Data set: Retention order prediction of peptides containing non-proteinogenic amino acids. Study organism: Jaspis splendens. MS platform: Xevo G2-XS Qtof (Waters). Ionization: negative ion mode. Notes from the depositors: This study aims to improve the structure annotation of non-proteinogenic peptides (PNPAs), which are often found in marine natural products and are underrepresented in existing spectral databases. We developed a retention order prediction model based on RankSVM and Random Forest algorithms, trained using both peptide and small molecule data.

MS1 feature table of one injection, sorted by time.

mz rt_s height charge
651.162 143 3.0e2 -
461.130 143 2.9e2 -
791.228 143 4.2e2 -
760.196 143 6.7e2 -
759.251 143 3.7e2 -
747.132 143 2.7e2 -
145.931 143 3.5e2 -
235.927 143 3.0e2 -
695.164 143 2.9e2 -
790.245 144 4.4e2 -
650.183 144 5.5e2 -
742.188 144 3.3e2 1
487.115 144 6.9e2 -
791.210 144 5.4e2 -
791.225 144 3.7e2 -
812.095 144 2.6e2 -
757.194 144 6.1e2 -
388.037 144 3.8e2 -
771.191 144 2.9e2 -
773.199 144 3.2e2 -
773.179 145 3.2e2 1
813.091 145 2.7e2 -
787.207 146 2.9e2 -
758.174 146 4.3e2 -
297.096 146 5.2e2 -
327.072 146 4.2e2 -
315.079 146 2.9e2 -
327.097 146 2.7e2 -
758.214 146 4.3e2 -
165.022 146 4.0e2 -
665.166 146 4.6e2 -
773.187 147 7.2e2 -
135.041 147 5.2e2 -
857.164 147 6.6e2 -
858.182 147 3.9e2 -
165.016 147 3.8e2 -
859.170 147 2.7e2 -
859.155 147 2.7e2 -
315.073 147 4.5e2 -
857.149 147 3.7e2 -
388.039 147 4.9e2 -
858.173 147 3.3e2 -
327.072 147 2.8e2 -
743.182 147 5.2e2 -
1519.442 147 3.2e2 -
328.111 147 2.6e2 -
787.200 148 3.3e2 -
814.126 148 3.2e2 -
256.976 148 3.3e2 -
136.046 148 4.0e2 -
791.209 148 3.1e2 -
472.027 148 2.7e2 -
315.068 148 3.4e2 -
655.224 148 3.2e2 -
1166.276 148 4.6e2 -
153.018 148 4.2e2 -
773.167 148 6.7e2 -
795.192 148 6.1e2 -
309.097 148 4.1e2 -
1157.269 148 3.0e2 -
859.157 148 3.0e2 -
161.047 148 4.2e2 -
774.188 149 4.1e2 -
791.184 149 3.5e2 -
298.097 149 4.3e2 -
786.155 149 4.0e2 -
777.157 149 3.4e2 -
1501.378 149 6.4e2 -
797.180 149 3.7e2 -
315.085 149 3.0e2 -
1519.466 149 4.7e2 -
298.111 149 3.3e2 -
153.026 149 3.2e2 -
776.167 149 2.6e2 -
1156.766 149 3.6e2 -
579.127 149 2.8e2 -
1518.357 149 3.0e2 -
877.144 150 5.5e2 -
763.206 150 3.9e2 -
388.035 150 2.9e2 -
1517.382 150 5.7e2 -
744.188 150 3.1e2 -
475.114 150 6.8e2 -
1521.401 150 5.5e2 -
785.659 150 4.1e2 -
1165.753 150 4.0e2 -
774.202 150 3.0e2 -
1156.744 150 2.9e2 -
163.006 150 2.8e2 -
315.071 150 6.1e2 -
1502.450 150 3.7e2 -
256.981 150 3.0e2 -
763.220 150 3.0e2 1
463.082 150 2.9e2 -
839.160 150 3.8e2 -
743.183 150 6.1e2 -
1503.424 150 3.0e2 -
877.133 151 5.8e2 1
1521.449 151 6.6e2 -
1517.438 151 4.4e2 -
